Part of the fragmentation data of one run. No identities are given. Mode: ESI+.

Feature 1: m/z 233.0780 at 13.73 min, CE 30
100.0564 11
113.8783 13
130.0722 12
233.0777 100

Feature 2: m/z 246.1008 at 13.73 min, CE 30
84.9601 56
98.9505 6
125.9861 26
145.0168 8
162.0066 6
163.0276 23
167.0708 7
186.0432 7
210.2543 100
242.0356 6

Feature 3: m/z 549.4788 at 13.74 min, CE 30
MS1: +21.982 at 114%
67.0356 10
69.0452 100
80.0848 9
83.0862 10
93.0370 12
94.8989 10
109.0682 9
145.0676 10
159.0271 10
177.9355 10
223.1517 10
241.0560 10
531.5338 10
549.4819 77

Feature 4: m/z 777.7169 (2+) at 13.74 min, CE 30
121.1016 20
130.8399 19
133.0859 51
143.7566 19
184.0730 80
185.0766 23
274.1740 22
279.4259 24
302.5511 79
302.5730 34
381.3840 28
385.2736 39
386.2761 42
393.2964 25
420.0634 25
499.3166 23
600.5688 30
645.6273 100
664.0322 21
683.6869 24
700.3831 24
876.1497 23

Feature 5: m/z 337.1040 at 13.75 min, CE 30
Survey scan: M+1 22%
92.1103 7
116.0233 6
126.8388 7
192.1039 7
267.7411 8
307.1530 7
337.1039 100

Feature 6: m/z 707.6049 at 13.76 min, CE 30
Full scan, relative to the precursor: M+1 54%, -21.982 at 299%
77.9565 1
108.9670 1
161.8718 1
478.5035 1
699.2264 2
707.6039 100

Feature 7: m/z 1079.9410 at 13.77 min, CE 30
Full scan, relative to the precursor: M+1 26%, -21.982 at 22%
97.0762 100
384.3251 3
699.8552 3

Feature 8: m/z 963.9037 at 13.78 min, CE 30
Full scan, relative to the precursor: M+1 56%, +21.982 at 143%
100.1123 42
210.0717 9
210.0847 9
364.3562 24
381.3829 100
645.6276 35

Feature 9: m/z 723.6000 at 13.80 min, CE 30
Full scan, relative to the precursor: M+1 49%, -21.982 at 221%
59.0610 2
60.0814 1
161.8172 1
210.8973 1
210.9084 8
287.2419 1
297.0684 1
300.1173 1
341.9143 1
342.8737 1
347.2369 1
351.2089 1
495.2654 2
723.5997 100

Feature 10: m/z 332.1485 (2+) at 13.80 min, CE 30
55.2873 4
61.9921 4
77.0475 4
82.4125 6
124.6044 5
149.0594 100
152.1880 4
157.4163 5
161.6935 4
169.8527 6
177.0761 4
212.0061 23
212.0211 12
214.2928 6
226.2402 4
302.5588 9
322.8969 5
351.0437 5
376.5421 5
378.0534 4
389.1996 5
522.4683 5

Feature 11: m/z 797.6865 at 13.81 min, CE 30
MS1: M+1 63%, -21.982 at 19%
97.0763 100
113.1074 2
184.0730 33
698.7109 3

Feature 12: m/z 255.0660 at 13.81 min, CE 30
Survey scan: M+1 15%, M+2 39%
53.0564 12
55.9545 10
81.0702 15
98.0584 12
121.9663 19
128.8646 11
177.0080 96
187.9014 30
191.0234 20
217.2165 11
231.8912 15
255.0658 100

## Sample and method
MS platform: Thermo Q Exactive HF-X Orbitrap
Preparation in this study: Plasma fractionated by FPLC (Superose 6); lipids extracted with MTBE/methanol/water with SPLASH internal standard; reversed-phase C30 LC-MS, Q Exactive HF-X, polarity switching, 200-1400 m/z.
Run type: pooled QC
Method: reversed phase C30, polarity switching
This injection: chromatography: Reversed phase; Thermo Accucore C30 (150 x 2.1 mm, 2.6 µm); sample source: Plasma VLDL Fraction; material: Blood (plasma)
Study: Lipidomics characterization from plasma VLDL fractions isolated from human PNPLA3 wild type and human PNPLA3(I148M) knock in mice.
